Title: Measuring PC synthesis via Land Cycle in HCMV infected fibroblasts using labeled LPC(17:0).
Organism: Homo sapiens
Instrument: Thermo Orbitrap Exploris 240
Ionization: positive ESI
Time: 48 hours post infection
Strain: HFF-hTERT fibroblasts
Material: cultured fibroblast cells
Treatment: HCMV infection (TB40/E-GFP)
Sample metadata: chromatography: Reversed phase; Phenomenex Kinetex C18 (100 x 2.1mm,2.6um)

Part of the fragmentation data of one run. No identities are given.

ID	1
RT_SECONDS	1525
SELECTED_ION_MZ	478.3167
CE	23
52.479[995]
73.980[877]
84.655[941]
157.363[1000]
165.005[936]
213.432[842]
260.399[970]
396.630[932]

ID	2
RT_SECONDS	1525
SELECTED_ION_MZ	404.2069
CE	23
59.382[916]
60.194[948]
68.608[943]
165.315[939]
166.892[941]
184.600[1000]
240.461[891]
376.683[994]

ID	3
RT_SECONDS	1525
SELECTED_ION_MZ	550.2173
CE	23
168.184[982]
236.052[841]
244.762[885]
256.815[1000]

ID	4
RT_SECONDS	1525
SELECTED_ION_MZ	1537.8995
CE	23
179.283[893]
201.545[744]
280.152[793]
437.365[854]
453.608[826]
546.201[846]
679.119[913]
1120.357[853]
1144.085[828]
1211.287[811]
1492.830[1000]

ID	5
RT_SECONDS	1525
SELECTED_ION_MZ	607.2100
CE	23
217.794[893]
269.129[758]
320.158[1000]
344.978[935]
349.873[846]
365.654[894]
404.869[879]

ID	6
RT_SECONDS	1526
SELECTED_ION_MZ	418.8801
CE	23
55.772[963]
62.930[1000]
63.148[852]
64.670[973]
70.223[941]
90.977[988]
99.134[800]
159.707[868]
298.426[882]
330.468[899]

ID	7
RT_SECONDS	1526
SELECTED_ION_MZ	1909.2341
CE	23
192.795[512]
194.805[478]
202.089[1000]
403.412[504]
496.984[542]
497.211[628]
638.424[567]
1460.238[913]

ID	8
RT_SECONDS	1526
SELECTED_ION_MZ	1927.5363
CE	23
207.698[984]
232.817[954]
345.421[974]
364.348[890]
828.067[977]
866.525[1000]
1026.346[935]
1328.230[864]

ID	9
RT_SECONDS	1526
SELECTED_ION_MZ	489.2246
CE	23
69.020[73]
100.004[64]
101.058[72]
141.020[84]
161.945[78]
214.238[75]
308.259[66]
418.997[101]
489.225[1000]

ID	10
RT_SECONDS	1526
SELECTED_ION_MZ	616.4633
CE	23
143.919[799]
154.828[768]
195.779[849]
206.814[1000]
208.263[977]
541.543[936]

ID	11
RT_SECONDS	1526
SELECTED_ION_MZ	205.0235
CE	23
202.089[219]
205.024[1000]

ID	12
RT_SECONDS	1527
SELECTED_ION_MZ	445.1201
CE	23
51.029[818]
93.092[833]
153.972[942]
237.281[797]
327.985[1000]
335.348[771]
349.217[766]

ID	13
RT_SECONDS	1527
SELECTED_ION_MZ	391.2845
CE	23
150.011[984]
159.069[959]
267.113[1000]
388.441[976]

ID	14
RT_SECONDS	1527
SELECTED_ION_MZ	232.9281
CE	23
68.014[965]
72.950[938]
79.111[1000]
155.047[935]
219.001[933]

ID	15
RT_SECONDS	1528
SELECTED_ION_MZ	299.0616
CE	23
225.128[527]
251.921[415]
257.132[435]
299.063[1000]

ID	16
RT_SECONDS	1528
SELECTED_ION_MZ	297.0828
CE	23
50.394[895]
55.632[1000]
60.133[908]
64.862[834]
74.071[785]
100.604[743]
289.807[798]

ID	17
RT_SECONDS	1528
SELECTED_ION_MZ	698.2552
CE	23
74.018[299]
89.987[327]
114.001[294]
194.104[373]
203.851[285]
208.770[299]
219.748[310]
221.084[566]
239.095[424]
288.837[350]
295.104[842]
299.061[393]
369.122[1000]
643.237[376]

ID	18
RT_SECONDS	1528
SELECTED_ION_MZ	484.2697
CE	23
83.967[272]
93.919[320]
125.830[283]
146.179[291]
297.210[316]
315.088[373]
479.205[275]
484.275[1000]

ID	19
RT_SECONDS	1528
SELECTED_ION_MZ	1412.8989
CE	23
152.471[763]
156.326[804]
158.532[743]
186.023[1000]
197.567[800]
226.125[970]
286.639[909]
1151.995[904]

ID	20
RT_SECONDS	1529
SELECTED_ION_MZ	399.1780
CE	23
70.901[27]
76.963[24]
108.077[24]
351.378[33]
399.178[1000]

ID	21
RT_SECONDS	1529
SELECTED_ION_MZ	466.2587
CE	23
75.103[204]
77.926[183]
86.120[189]
203.085[1000]
231.243[202]

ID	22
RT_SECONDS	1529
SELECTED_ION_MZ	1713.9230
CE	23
216.245[580]
237.507[594]
240.829[583]
245.518[688]
287.028[730]
400.736[686]
411.942[706]
741.796[671]
821.000[1000]
1474.662[667]

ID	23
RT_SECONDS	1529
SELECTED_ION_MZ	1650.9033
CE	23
160.966[705]
396.479[696]
460.363[896]
525.808[842]
576.876[729]
601.398[1000]
981.780[842]
1093.221[882]
1246.978[770]
1271.851[713]
1364.768[742]
1483.991[786]

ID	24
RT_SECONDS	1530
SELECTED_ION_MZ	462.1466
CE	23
53.359[911]
61.589[922]
61.821[850]
85.152[896]
91.737[967]
115.449[916]
123.648[991]
158.824[1000]
183.463[985]
260.396[884]
310.182[944]

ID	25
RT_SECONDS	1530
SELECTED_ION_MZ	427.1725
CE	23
61.965[118]
71.930[123]
80.085[130]
118.964[115]
160.886[126]
239.051[116]
367.111[145]
427.173[1000]

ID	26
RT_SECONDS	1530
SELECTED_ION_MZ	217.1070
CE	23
166.984[226]
217.107[1000]

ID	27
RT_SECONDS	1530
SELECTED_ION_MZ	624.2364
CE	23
101.963[980]
132.849[1000]
225.122[865]
322.263[837]
395.958[831]
436.745[864]
499.388[841]
599.671[925]
612.350[967]

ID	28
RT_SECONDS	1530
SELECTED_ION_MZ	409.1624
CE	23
65.923[287]
192.905[320]
236.856[334]
298.059[295]
409.163[1000]

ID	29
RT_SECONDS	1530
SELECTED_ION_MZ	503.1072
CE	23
76.091[216]
149.045[333]
149.951[239]
167.056[540]
259.950[217]
274.810[244]
281.051[299]
299.062[807]
312.311[234]
415.037[1000]
420.168[256]

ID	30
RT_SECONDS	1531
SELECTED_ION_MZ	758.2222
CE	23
144.896[47]
149.045[84]
167.056[126]
221.085[155]
225.044[66]
236.286[47]
239.095[245]
255.875[41]
281.051[335]
295.103[88]
299.062[1000]
341.019[129]
355.070[448]
359.028[409]
411.320[47]
415.037[428]
429.089[563]
431.958[41]
495.399[42]
503.107[494]
758.221[54]
